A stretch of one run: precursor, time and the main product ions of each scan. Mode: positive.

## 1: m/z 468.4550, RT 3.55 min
strong (>30%): 311.3031 368.3641
medium (5-30%): 312.3047 102.0950 250.1220 81.0741 230.2571 286.1090 161.0422 109.1070 259.1231 85.0657 129.0763 313.3217 369.3625 103.1019 84.0845 347.1371
weak (<5%): 369.3928 372.0236 123.1189 195.1253 83.0930 217.1341 395.3707 326.3124 347.8268 212.2417

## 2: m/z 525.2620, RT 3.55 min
strong (>30%): 407.2310
medium (5-30%): 117.0743 408.2398 364.2422 217.1300 129.0762 241.0950 464.3731 174.0526 142.0842 91.0599 203.1244 227.1812
weak (<5%): 348.9837 130.0812 133.1080 213.0825 116.0626 135.0826 379.1975 410.2646 114.0930 154.0789 105.0707 326.9242 405.6633 184.0919 283.1915

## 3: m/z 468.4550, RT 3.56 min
strong (>30%): 311.3020 368.3647
medium (5-30%): 102.0962 212.2438 230.2563 312.3061 84.0844 296.0973 123.1232 468.4526 327.3103 146.1141 95.0913 95.0651 369.3577
weak (<5%): 105.0703 91.0585 228.2051 191.1119 184.9928 262.0369 134.1053 349.8268 349.3864 79.0591 213.1860 156.9355 171.1125

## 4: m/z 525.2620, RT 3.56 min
strong (>30%): 407.2317
medium (5-30%): 131.0904 408.2502 241.0960 226.1062 439.2605 408.7992 407.7982 105.0762 407.3400 107.0895 129.0816 128.0653 173.1017 115.0591 444.7693 93.0735 123.1009 217.1312 446.7859 211.1090
weak (<5%): 347.8071 363.2046 110.0996 111.0526 150.1405 174.1279 216.1109

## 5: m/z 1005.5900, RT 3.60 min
strong (>30%): 269.1383 620.3198 215.1451 434.1851 170.1261 494.2424 315.1466 537.2781 511.2761 411.1996 836.4793 547.2684 723.4083 497.2205 621.3178 267.2499 241.1610
medium (5-30%): 565.2880 579.3467 624.3494 607.3364 695.3969 452.1859 381.1587 539.2579 328.2325 733.4061 426.1750

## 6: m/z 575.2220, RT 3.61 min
strong (>30%): 575.2136 539.2338 539.2690
medium (5-30%): 309.0718 209.1295 140.1064 253.1511 539.2510 540.2580 317.1322 283.1277 313.0570 445.2065 112.0851 310.0523 95.0487 160.0807 160.0909 170.1370 283.0957 258.0003 302.1905 414.6740 348.0300 531.0952 206.1196 249.1543 327.1572

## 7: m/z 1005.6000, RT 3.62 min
strong (>30%): 269.1392 678.3715 539.2692 170.1241 624.3555 434.1815 426.1779 452.2051 695.3911 494.2508 565.2890 315.1461 438.2214 547.2697 142.1292 467.2492 511.2773 620.3382 733.4153 706.3868 325.1265 522.2435 846.5189 610.2844 608.3324 737.4278 848.4534 606.3636

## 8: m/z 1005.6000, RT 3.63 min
strong (>30%): 269.1364 624.3654 734.4070 351.1454 497.2159 227.1860 434.1803 381.1544 199.1883 610.3004 580.3297 692.4236 567.2587 494.2439 430.2241 723.3884 170.1249 607.3386 465.2700 808.4930
medium (5-30%): 426.1762 215.1426 620.5081 579.3354 779.4278 354.1891 267.2461 653.3447

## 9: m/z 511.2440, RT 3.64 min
strong (>30%): 407.2337
medium (5-30%): 408.2439 299.2686 117.0764 511.2468 105.0722 129.0696 103.0832 95.0900 230.0546 241.0877 149.0328
weak (<5%): 145.0723 166.0895 367.2064 84.0461 119.0909 123.1246 132.0870 283.1171 172.0802 108.9844 107.0508 313.1254 133.0995 154.0718 165.1049 146.0989

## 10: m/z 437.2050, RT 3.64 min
strong (>30%): 437.2115 146.0648 158.0670 130.0689
medium (5-30%): 273.1060 303.1339 159.0679 256.1181 147.0696 118.0780 139.1469 422.2483 323.1479 93.0764 224.2354 226.1283 134.0678 286.0320 225.0925 231.1058 234.1613 156.1388 161.1059 233.1088 251.1880 262.1237 69.0706 407.1882

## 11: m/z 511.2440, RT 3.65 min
strong (>30%): 407.2361 217.1249 408.2383 107.0869
medium (5-30%): 511.2491 299.2743 105.0750 115.0616 265.1462 323.2886 98.0785 109.1062 172.0821 241.0858 133.1061 279.0868 292.9713 114.0901 247.1474 476.8306 108.0854 111.1283 81.0776 271.1561 227.1631 146.0610 175.0786 209.0575

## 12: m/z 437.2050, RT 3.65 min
strong (>30%): 437.2061
medium (5-30%): 146.0634 130.0656 158.0636 272.0989 265.1476 146.0732
weak (<5%): 183.0932 153.0590 86.0355 102.0487 311.1664 148.0730 78.0473 142.9492 263.2626 146.0785 116.0247 134.0647 138.0578 181.0614 212.1383 268.1122 281.2056 273.1204 117.0724 234.1360 295.1323

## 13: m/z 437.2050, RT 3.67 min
strong (>30%): 437.2097
medium (5-30%): 146.0676 303.1285 130.0740 178.1327 195.0151 158.0675
weak (<5%): 313.1904 213.1117 136.0773 130.0627 91.0582 395.1140 199.0906 303.2421 118.1163 132.0524 170.1024 169.0855 154.0814 199.9523 362.8362 133.9895 147.0492 411.1161 418.1264 105.0758 152.0601

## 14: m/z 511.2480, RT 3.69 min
strong (>30%): 299.2717 114.0969 95.0886 300.2661 511.2481
medium (5-30%): 109.1075 243.2493 151.1512 111.1165 71.0902 85.1065 110.1041 81.0669 69.0740 89.0640 172.0818 123.1227 115.1011 407.2289 125.0995 217.1500 173.0835 146.0715 84.0464 125.1359 154.0708 388.1003 81.0770

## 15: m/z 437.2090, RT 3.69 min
strong (>30%): 437.2075
medium (5-30%): 146.0630 158.0644
weak (<5%): 91.0566 180.0942 152.1488 326.0925 303.1327 132.0600 129.0737 259.1053 147.0826 222.9553 232.9433 352.1776 184.1182 274.1830 405.2568 162.0783 172.0880 313.2160 178.1276 338.1650 74.0618 98.0085 143.0934 170.1106 241.0613

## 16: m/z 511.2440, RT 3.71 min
strong (>30%): 299.2686 114.0963
medium (5-30%): 95.0893 300.2715 109.1056 81.0739 97.1059 243.2444 83.0903 85.1067 511.2483 123.1242
weak (<5%): 111.1208 137.1392 115.0977 71.0908 301.2765 135.1198 103.0803 99.0711 69.0749 82.0771 96.0938 153.1304 89.0628 72.0938

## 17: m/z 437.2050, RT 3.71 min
strong (>30%): 437.2078 146.0650
medium (5-30%): 101.0275 134.1062 191.0770 89.0780 71.0773 304.1330
weak (<5%): 108.0910 328.8179 227.0180 303.1178 265.1725 156.0865 280.2686 145.0956 237.2693 252.7460 332.1749 255.0993 266.1552 133.1136 158.1091 229.0808 201.1255 245.1674 260.2040 320.0131

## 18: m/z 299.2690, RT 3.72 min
strong (>30%): 210.1439 159.0276 193.9421 95.0922 147.0462 107.0614 181.0998 98.1076 90.0766 258.1761 218.8799 228.1008 181.0811 121.0280 148.9265 220.8810 213.1608 93.0691 141.0767 67.0603 115.0556 77.0447 94.0680 109.1054 148.0872 95.0755 170.0689 189.0749

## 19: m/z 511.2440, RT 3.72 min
strong (>30%): 299.2672 114.0967
medium (5-30%): 95.0895 300.2717 109.1058 81.0741 85.1055 243.2392 97.1053 123.1219
weak (<5%): 115.0986 137.1359 69.0730 71.0899 83.0898 511.2453 111.1226 89.0652 301.2710 103.0792 96.0923 67.0573 244.2419

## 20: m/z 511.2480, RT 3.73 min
strong (>30%): 299.2681 114.0961
medium (5-30%): 95.0899 300.2728 81.0742 109.1055 243.2405 85.1051 123.1218 83.0902 97.1062 137.1377
weak (<5%): 71.0896 69.0736 511.2458 96.0927 67.0571 115.1012 301.2736 244.2391

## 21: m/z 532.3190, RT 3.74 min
strong (>30%): 136.0796 299.2690 234.0549 120.9699 137.1143
medium (5-30%): 235.0911 95.0901 114.0985 283.1845 300.2718 155.1236 111.0910 137.0826 235.0597 109.1034 244.2501 474.8367 121.0498 66.8937 419.2294 154.0901
weak (<5%): 217.0815 81.0716 513.3027 125.1049 133.0706 71.0900 475.8210

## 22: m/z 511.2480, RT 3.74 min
strong (>30%): 299.2683 114.0961 95.0898
medium (5-30%): 300.2713 81.0744 243.2395 109.1065 97.1052 123.1212 83.0900 85.1052 111.1220
weak (<5%): 301.2769 137.1365 511.2444 96.0926 67.0574 244.2409 71.0902 187.1721 115.0977 69.0733 89.0652

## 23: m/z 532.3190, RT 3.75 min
strong (>30%): 136.0779 120.9725 234.0573 299.2669
medium (5-30%): 137.1109 217.0836 235.0959 169.0689 95.0915 109.1071 114.0948 300.2718 89.0674 154.0874 123.1236 195.1248 175.1246 236.0882 236.9057 97.1070 109.0734 115.0587 142.9466 70.0312 330.1719 274.1260 217.9515 386.2057

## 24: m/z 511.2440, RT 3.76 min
strong (>30%): 299.2675 114.0960 95.0896
medium (5-30%): 300.2718 109.1058 81.0741 243.2406 85.1055 123.1212 83.0896 137.1373 97.1044 511.2453 69.0741 115.1012
weak (<5%): 71.0905 111.1216 96.0939 89.0623 244.2437

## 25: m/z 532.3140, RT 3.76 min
strong (>30%): 136.0787 235.0926 137.1137 299.2667 120.9701 234.0611
medium (5-30%): 114.0947 81.0723 95.0895 283.1714 155.1204 419.2357 474.0715 85.0973 217.0812 492.8185 195.0128 451.3063 123.1227 137.0826 173.1608 236.0960 474.8127 300.2787 397.8398 474.8437 103.0816 105.0716

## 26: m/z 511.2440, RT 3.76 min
strong (>30%): 299.2677 114.0962 95.0899
medium (5-30%): 81.0744 300.2725 109.1057 243.2409 85.1048 123.1220 83.0894 97.1054 71.0886
weak (<5%): 67.0586 111.1215 511.2423 137.1368 69.0739 151.1542 205.2133 99.0732 207.2131 79.0601

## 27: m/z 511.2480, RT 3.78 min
strong (>30%): 299.2681 114.0956
medium (5-30%): 300.2716 95.0901 109.1058 511.2434 81.0737 243.2414 85.1060 97.1057 83.0892 123.1206 137.1391
weak (<5%): 71.0897 69.0738 96.0956 89.0655 111.1222 67.0580 93.0742 115.1006 205.2045 301.2710 117.0912 79.0593 151.1526 244.2450 103.0795

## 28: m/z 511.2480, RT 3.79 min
strong (>30%): 299.2681 114.0959
medium (5-30%): 95.0903 300.2725 109.1062 81.0755 85.1046 123.1236 243.2385 97.1047 83.0897 511.2437 69.0738
weak (<5%): 137.1356 71.0916 84.0960 79.0592 111.1196 301.2724 82.0729 135.1192 96.0918 300.1354 89.0629 115.0985 124.1243 213.0761 103.0788

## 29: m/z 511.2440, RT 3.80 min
strong (>30%): 299.2694 114.0968 95.0902
medium (5-30%): 300.2711 109.1065 243.2404 81.0746 83.0901 85.1053 123.1229 111.1212 97.1049 89.0620 137.1391 69.0732
weak (<5%): 71.0898 67.0583 511.2386 103.0746 96.0950 129.0749 93.0745 125.1405 135.1215 110.1114 79.0564 151.1511 272.0229

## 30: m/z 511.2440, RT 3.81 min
strong (>30%): 299.2680 114.0967 95.0900
medium (5-30%): 300.2687 243.2409 81.0738 109.1057 97.1039 83.0901 123.1230 85.1044 137.1384 67.0583 111.1206
weak (<5%): 69.0733 71.0901 115.0988 89.0660 151.1527 111.9534 301.2816 149.1364 96.0918 511.2473 110.1078 97.0691 244.2391 55.0574
